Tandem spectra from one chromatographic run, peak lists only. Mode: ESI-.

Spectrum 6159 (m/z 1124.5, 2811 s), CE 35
647.4 : 2 | 793.4 : 2 | 873.4 : 7 | 874.4 : 4 | 1076.5 : 4 | 1077.5 : 1 | 1088.5 : 6 | 1089.4 : 3
1093.8 : 2 | 1094.5 : 4 | 1095.4 : 2 | 1101.0 : 1 | 1106.4 : 100 | 1107.4 : 42

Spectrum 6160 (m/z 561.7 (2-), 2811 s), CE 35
202.1 : 1 | 402.7 : 2 | 436.5 : 1 | 488.5 : 1 | 531.7 : 2 | 538.0 : 23 | 543.3 : 1 | 544.1 : 10
547.0 : 16 | 552.9 : 100 | 647.4 : 3 | 873.4 : 9 | 874.4 : 5 | 1031.5 : 1

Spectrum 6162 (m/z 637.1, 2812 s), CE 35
197.1 : 16 | 223.1 : 47 | 265.2 : 18 | 269.1 : 36 | 270.2 : 28 | 291.1 : 18 | 309.0 : 10 | 371.1 : 10
374.3 : 37 | 392.3 : 27 | 413.0 : 36 | 439.1 : 62 | 576.9 : 100 | 619.2 : 8

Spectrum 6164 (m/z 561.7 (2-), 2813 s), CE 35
436.5 : 3 | 445.2 : 2 | 497.8 : 1 | 502.5 : 1 | 515.5 : 2 | 524.5 : 1 | 529.0 : 1 | 538.0 : 27
544.0 : 10 | 547.0 : 19 | 552.9 : 100 | 647.5 : 3 | 873.4 : 11 | 874.4 : 5

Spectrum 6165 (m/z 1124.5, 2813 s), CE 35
647.4 : 3 | 793.4 : 2 | 873.4 : 8 | 874.4 : 6 | 1076.5 : 3 | 1077.4 : 4 | 1088.4 : 6 | 1089.5 : 6
1093.9 : 2 | 1094.6 : 3 | 1095.5 : 3 | 1100.8 : 3 | 1106.4 : 100 | 1107.4 : 71

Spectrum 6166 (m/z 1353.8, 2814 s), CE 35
1149.3 : 31 | 1207.5 : 42 | 1309.3 : 59 | 1320.5 : 36 | 1325.3 : 33 | 1326.6 : 36 | 1327.4 : 48 | 1329.6 : 68
1331.5 : 77 | 1332.7 : 31 | 1335.5 : 49 | 1336.2 : 57 | 1338.2 : 100 | 1338.9 : 51

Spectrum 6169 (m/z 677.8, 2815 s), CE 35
606.3 : 2 | 624.5 : 66 | 633.3 : 49 | 633.9 : 10 | 654.4 : 100 | 659.8 : 3

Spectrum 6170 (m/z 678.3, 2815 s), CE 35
624.6 : 56 | 633.6 : 60 | 654.4 : 100 | 655.3 : 2 | 659.7 : 2

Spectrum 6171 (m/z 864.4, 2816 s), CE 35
340.2 : 90 | 461.7 : 9 | 462.4 : 13 | 504.5 : 9 | 505.3 : 55 | 522.3 : 66 | 523.3 : 11 | 583.4 : 100
689.4 : 50 | 696.5 : 9 | 733.3 : 67 | 802.6 : 13 | 846.5 : 48 | 847.5 : 20

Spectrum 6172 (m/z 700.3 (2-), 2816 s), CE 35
526.6 : 9 | 585.4 : 9 | 627.0 : 11 | 640.8 : 9 | 655.0 : 33 | 671.0 : 9 | 676.3 : 19 | 677.1 : 40
678.1 : 16 | 681.4 : 36 | 682.4 : 24 | 690.4 : 22 | 1309.6 : 33 | 1310.6 : 100

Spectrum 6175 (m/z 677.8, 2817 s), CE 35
624.3 : 43 | 625.0 : 9 | 633.4 : 42 | 634.0 : 7 | 654.5 : 100 | 659.7 : 1 | 668.7 : 1

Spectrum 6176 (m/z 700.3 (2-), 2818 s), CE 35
424.9 : 22 | 612.5 : 28 | 655.7 : 44 | 656.5 : 39 | 665.4 : 23 | 676.4 : 47 | 677.7 : 26 | 682.2 : 53
683.0 : 22 | 691.2 : 23 | 692.2 : 27 | 1309.9 : 40 | 1310.6 : 100 | 1311.5 : 48

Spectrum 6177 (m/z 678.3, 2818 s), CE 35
611.7 : 1 | 624.6 : 63 | 633.6 : 52 | 647.0 : 1 | 651.4 : 1 | 654.5 : 100 | 659.8 : 3 | 669.1 : 1

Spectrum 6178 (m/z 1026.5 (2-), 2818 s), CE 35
354.3 : 30 | 468.3 : 13 | 582.4 : 17 | 671.7 : 17 | 679.3 : 35 | 1002.8 : 24 | 1008.6 : 18 | 1011.7 : 100
1373.6 : 95 | 1374.6 : 43 | 1470.6 : 32 | 1471.7 : 19 | 1584.7 : 14 | 1963.6 : 23

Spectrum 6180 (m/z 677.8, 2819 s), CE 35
600.6 : 2 | 602.3 : 1 | 624.5 : 61 | 633.5 : 53 | 654.4 : 100 | 655.4 : 1 | 659.9 : 4

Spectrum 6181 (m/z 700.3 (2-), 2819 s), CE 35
635.1 : 12 | 654.6 : 35 | 655.6 : 12 | 656.5 : 13 | 657.4 : 15 | 669.5 : 10 | 676.5 : 24 | 677.8 : 48
681.6 : 52 | 682.5 : 39 | 1264.6 : 8 | 1309.7 : 29 | 1310.6 : 100 | 1311.5 : 14

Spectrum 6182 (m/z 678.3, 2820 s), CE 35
587.4 : 1 | 602.9 : 3 | 611.5 : 2 | 624.6 : 71 | 625.5 : 3 | 633.6 : 74 | 634.5 : 3 | 654.3 : 100
655.0 : 38 | 660.1 : 4 | 669.3 : 1

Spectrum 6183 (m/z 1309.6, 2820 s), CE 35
719.6 : 15 | 835.5 : 55 | 881.4 : 21 | 925.5 : 43 | 949.4 : 23 | 967.6 : 46 | 1043.6 : 40 | 1147.6 : 42
1187.5 : 25 | 1205.6 : 100 | 1247.6 : 18 | 1249.6 : 16 | 1267.5 : 44 | 1291.4 : 87

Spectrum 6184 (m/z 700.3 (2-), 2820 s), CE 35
571.3 : 20 | 603.8 : 17 | 636.2 : 17 | 639.6 : 17 | 655.3 : 88 | 657.6 : 36 | 662.5 : 21 | 667.4 : 22
678.8 : 37 | 682.6 : 30 | 683.4 : 19 | 1310.5 : 100 | 1311.6 : 55 | 1312.8 : 24

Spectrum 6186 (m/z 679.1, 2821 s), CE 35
588.8 : 2 | 603.3 : 3 | 612.0 : 4 | 625.3 : 39 | 626.0 : 5 | 634.3 : 42 | 634.9 : 9 | 638.5 : 2
647.6 : 4 | 655.3 : 100 | 656.4 : 4 | 660.5 : 10 | 661.5 : 6 | 669.4 : 9

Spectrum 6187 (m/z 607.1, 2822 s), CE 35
193.1 : 6 | 197.1 : 19 | 217.2 : 6 | 261.1 : 9 | 265.2 : 8 | 371.1 : 7 | 409.0 : 12 | 413.1 : 43
502.9 : 7 | 526.4 : 7 | 546.5 : 7 | 547.1 : 100 | 589.2 : 5 | 597.8 : 7

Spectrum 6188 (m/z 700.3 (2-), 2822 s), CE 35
417.9 : 25 | 610.3 : 23 | 652.5 : 23 | 654.6 : 33 | 655.7 : 25 | 656.5 : 25 | 661.3 : 23 | 677.0 : 31
682.2 : 48 | 683.0 : 49 | 690.7 : 22 | 691.5 : 23 | 1310.8 : 88 | 1311.6 : 100

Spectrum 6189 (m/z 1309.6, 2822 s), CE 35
673.5 : 21 | 835.5 : 44 | 881.5 : 19 | 925.5 : 31 | 949.5 : 32 | 967.6 : 30 | 1043.5 : 44 | 1147.6 : 27
1187.5 : 12 | 1205.6 : 100 | 1249.5 : 13 | 1267.5 : 45 | 1291.0 : 34 | 1291.7 : 36

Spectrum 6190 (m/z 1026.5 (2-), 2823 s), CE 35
354.3 : 21 | 468.4 : 15 | 582.4 : 16 | 679.4 : 26 | 840.1 : 11 | 1008.8 : 25 | 1011.8 : 100 | 1343.7 : 11
1355.7 : 12 | 1373.6 : 83 | 1374.7 : 38 | 1470.6 : 28 | 1471.8 : 13 | 1584.7 : 10

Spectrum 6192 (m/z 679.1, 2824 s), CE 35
582.3 : 3 | 603.0 : 6 | 611.9 : 3 | 625.3 : 48 | 625.9 : 24 | 633.9 : 7 | 634.6 : 60 | 635.4 : 3
638.6 : 4 | 655.5 : 100 | 656.6 : 7 | 660.4 : 21 | 661.2 : 18 | 669.5 : 8

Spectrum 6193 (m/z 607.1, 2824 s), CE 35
193.1 : 10 | 197.1 : 19 | 217.0 : 6 | 261.1 : 15 | 265.2 : 6 | 349.1 : 5 | 371.2 : 5 | 409.0 : 11
413.0 : 50 | 503.1 : 6 | 526.4 : 5 | 547.0 : 100 | 588.5 : 9 | 589.4 : 5

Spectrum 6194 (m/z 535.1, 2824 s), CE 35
167.0 : 3 | 173.0 : 8 | 191.1 : 2 | 193.0 : 5 | 235.1 : 4 | 261.1 : 2 | 297.2 : 11 | 323.1 : 5
341.2 : 100 | 359.1 : 8 | 367.1 : 59 | 385.1 : 1 | 473.0 : 2 | 516.7 : 4

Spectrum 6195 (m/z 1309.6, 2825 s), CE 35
673.4 : 16 | 835.5 : 54 | 881.5 : 19 | 925.6 : 32 | 949.5 : 23 | 967.6 : 38 | 1043.5 : 36 | 1147.5 : 27
1187.6 : 17 | 1205.7 : 100 | 1267.8 : 31 | 1286.9 : 12 | 1290.5 : 20 | 1291.5 : 63

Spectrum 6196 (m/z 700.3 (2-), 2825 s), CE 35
538.2 : 28 | 539.0 : 21 | 654.7 : 43 | 656.1 : 55 | 657.2 : 24 | 664.3 : 40 | 669.6 : 21 | 678.0 : 23
682.3 : 67 | 683.3 : 57 | 690.6 : 21 | 794.5 : 23 | 1310.4 : 100 | 1311.5 : 66

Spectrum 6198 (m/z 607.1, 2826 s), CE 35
192.9 : 6 | 197.1 : 16 | 215.0 : 5 | 217.2 : 6 | 261.1 : 13 | 265.1 : 6 | 409.1 : 12 | 413.1 : 40
431.1 : 4 | 503.1 : 7 | 526.4 : 6 | 547.0 : 100 | 567.7 : 5 | 589.3 : 8

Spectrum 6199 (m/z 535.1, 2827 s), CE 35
167.0 : 2 | 173.0 : 6 | 191.0 : 2 | 193.1 : 4 | 235.1 : 3 | 261.1 : 2 | 297.2 : 8 | 323.1 : 5
341.0 : 100 | 359.1 : 10 | 367.1 : 64 | 385.2 : 2 | 516.5 : 3 | 517.1 : 3

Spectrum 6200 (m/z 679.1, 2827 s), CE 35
269.0 : 3 | 588.2 : 2 | 602.5 : 2 | 625.4 : 37 | 626.0 : 25 | 634.3 : 43 | 635.1 : 19 | 655.2 : 100
656.0 : 20 | 657.6 : 3 | 660.3 : 9 | 661.2 : 8 | 662.1 : 3 | 669.6 : 12

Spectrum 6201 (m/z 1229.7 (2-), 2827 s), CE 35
1198.6 : 1 | 1207.7 : 100 | 1900.3 : 2

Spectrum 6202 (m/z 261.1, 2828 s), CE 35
125.0 : 37 | 169.0 : 7 | 175.0 : 1 | 187.1 : 100 | 225.1 : 2 | 243.2 : 8

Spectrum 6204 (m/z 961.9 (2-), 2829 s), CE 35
827.7 : 9 | 836.7 : 71 | 845.6 : 8 | 866.2 : 12 | 875.2 : 58 | 879.7 : 12 | 884.3 : 16 | 922.8 : 8
932.2 : 29 | 938.3 : 44 | 943.9 : 81 | 944.6 : 100 | 947.3 : 20 | 953.1 : 41

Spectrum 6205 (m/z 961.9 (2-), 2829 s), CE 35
799.5 : 7 | 827.4 : 5 | 836.6 : 44 | 866.1 : 9 | 875.1 : 44 | 879.7 : 6 | 884.0 : 10 | 923.1 : 11
932.2 : 21 | 938.0 : 15 | 938.6 : 10 | 944.2 : 100 | 947.2 : 11 | 953.0 : 12

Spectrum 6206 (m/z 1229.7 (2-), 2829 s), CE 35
1198.7 : 2 | 1207.8 : 100

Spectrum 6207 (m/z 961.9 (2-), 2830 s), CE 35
836.8 : 42 | 837.6 : 12 | 866.2 : 7 | 875.2 : 38 | 876.1 : 7 | 884.2 : 14 | 923.7 : 8 | 932.3 : 20
933.1 : 6 | 938.3 : 22 | 944.3 : 100 | 945.1 : 40 | 947.2 : 16 | 953.1 : 68

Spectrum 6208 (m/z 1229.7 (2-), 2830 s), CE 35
1199.0 : 1 | 1208.0 : 100

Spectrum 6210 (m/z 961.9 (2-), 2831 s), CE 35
827.8 : 8 | 836.7 : 48 | 837.5 : 6 | 875.1 : 36 | 879.7 : 8 | 884.2 : 13 | 923.6 : 5 | 932.2 : 24
938.0 : 14 | 938.7 : 9 | 944.2 : 100 | 945.1 : 12 | 947.2 : 13 | 953.1 : 33

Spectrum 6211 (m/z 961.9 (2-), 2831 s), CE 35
827.5 : 6 | 836.7 : 50 | 866.1 : 7 | 875.0 : 36 | 884.0 : 8 | 923.2 : 10 | 932.1 : 18 | 935.3 : 4
938.1 : 27 | 941.0 : 4 | 944.2 : 100 | 945.0 : 6 | 947.3 : 11 | 953.0 : 14

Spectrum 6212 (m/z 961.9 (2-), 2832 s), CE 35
827.7 : 8 | 836.8 : 42 | 837.5 : 12 | 875.3 : 39 | 876.0 : 11 | 884.3 : 12 | 932.2 : 20 | 938.3 : 22
939.0 : 11 | 941.8 : 8 | 944.3 : 100 | 945.1 : 46 | 947.7 : 14 | 953.2 : 58

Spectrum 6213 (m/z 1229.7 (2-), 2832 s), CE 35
1198.5 : 1 | 1207.7 : 100

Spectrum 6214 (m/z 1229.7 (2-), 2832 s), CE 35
1208.0 : 100 | 1208.7 : 1

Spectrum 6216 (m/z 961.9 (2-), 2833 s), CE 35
827.7 : 9 | 836.9 : 42 | 866.2 : 6 | 875.1 : 34 | 879.8 : 6 | 884.2 : 14 | 932.2 : 19 | 935.2 : 4
938.3 : 21 | 941.2 : 5 | 944.2 : 100 | 945.1 : 10 | 947.3 : 14 | 953.1 : 28

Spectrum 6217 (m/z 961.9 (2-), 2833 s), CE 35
827.4 : 8 | 836.6 : 46 | 866.1 : 10 | 875.1 : 40 | 879.6 : 6 | 884.1 : 13 | 923.2 : 9 | 932.2 : 23
937.9 : 17 | 938.6 : 8 | 941.1 : 5 | 944.1 : 100 | 947.2 : 12 | 953.0 : 13

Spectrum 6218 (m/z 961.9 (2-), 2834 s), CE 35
827.8 : 7 | 836.7 : 35 | 837.6 : 14 | 866.4 : 6 | 875.2 : 45 | 876.1 : 7 | 884.3 : 11 | 932.2 : 21
937.9 : 10 | 938.7 : 19 | 944.3 : 100 | 945.0 : 40 | 947.3 : 19 | 953.2 : 72

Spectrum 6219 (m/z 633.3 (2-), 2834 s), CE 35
573.2 : 2 | 610.4 : 100 | 614.8 : 1 | 1059.6 : 7

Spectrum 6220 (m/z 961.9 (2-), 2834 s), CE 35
837.2 : 35 | 838.0 : 6 | 875.4 : 20 | 876.2 : 17 | 884.4 : 7 | 885.0 : 5 | 924.2 : 7 | 932.6 : 18
938.4 : 10 | 939.2 : 11 | 944.7 : 100 | 945.7 : 16 | 947.7 : 13 | 953.6 : 58

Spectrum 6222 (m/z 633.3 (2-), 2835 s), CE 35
610.4 : 100 | 1059.6 : 6

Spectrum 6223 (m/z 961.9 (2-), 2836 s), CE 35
837.2 : 39 | 838.0 : 9 | 875.4 : 19 | 876.1 : 22 | 880.1 : 7 | 885.1 : 7 | 923.5 : 6 | 932.7 : 19
938.4 : 7 | 939.1 : 16 | 944.8 : 100 | 945.5 : 25 | 947.8 : 13 | 953.7 : 55

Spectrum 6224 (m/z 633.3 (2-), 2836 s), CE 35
610.4 : 100 | 611.2 : 1 | 1059.5 : 3

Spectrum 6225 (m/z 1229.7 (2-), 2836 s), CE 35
1198.9 : 1 | 1207.9 : 100 | 1208.7 : 1

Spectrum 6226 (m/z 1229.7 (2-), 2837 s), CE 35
970.0 : 3 | 1171.1 : 4 | 1184.7 : 5 | 1196.2 : 4 | 1198.0 : 8 | 1198.6 : 5 | 1203.7 : 3 | 1207.6 : 100
1211.3 : 17 | 1211.9 : 4 | 1213.3 : 4 | 1220.4 : 4 | 1249.5 : 3 | 1971.1 : 3

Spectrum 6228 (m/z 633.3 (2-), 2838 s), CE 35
552.4 : 1 | 610.4 : 100 | 1059.5 : 7

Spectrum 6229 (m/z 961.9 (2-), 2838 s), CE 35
828.7 : 7 | 836.9 : 23 | 837.6 : 33 | 875.7 : 45 | 884.7 : 13 | 923.9 : 7 | 932.7 : 24 | 938.8 : 22
939.6 : 7 | 941.8 : 7 | 944.8 : 100 | 945.6 : 39 | 947.7 : 11 | 953.7 : 68

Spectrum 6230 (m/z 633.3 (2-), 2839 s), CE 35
610.4 : 100 | 1059.5 : 3

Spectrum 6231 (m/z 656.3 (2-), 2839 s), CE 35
471.4 : 23 | 552.5 : 10 | 554.3 : 23 | 604.4 : 18 | 610.8 : 43 | 612.4 : 14 | 626.2 : 14 | 633.1 : 100
634.5 : 23 | 637.4 : 30 | 638.7 : 16 | 1221.5 : 28 | 1222.6 : 59 | 1223.7 : 24

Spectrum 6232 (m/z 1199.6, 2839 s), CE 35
477.4 : 2 | 762.6 : 2 | 770.4 : 7 | 792.5 : 3 | 866.6 : 5 | 884.6 : 43 | 981.3 : 13 | 1038.5 : 13
1151.7 : 3 | 1152.6 : 7 | 1169.6 : 100 | 1180.8 : 2 | 1181.5 : 14 | 1182.5 : 23

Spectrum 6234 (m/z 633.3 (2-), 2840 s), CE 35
610.4 : 100 | 1059.5 : 3

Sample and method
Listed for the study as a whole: food metagenome, blank sample
Mass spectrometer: LTQ-FT (Thermo Fisher Scientific)
Sample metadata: organism: food metagenome; food: Pork hum
Project: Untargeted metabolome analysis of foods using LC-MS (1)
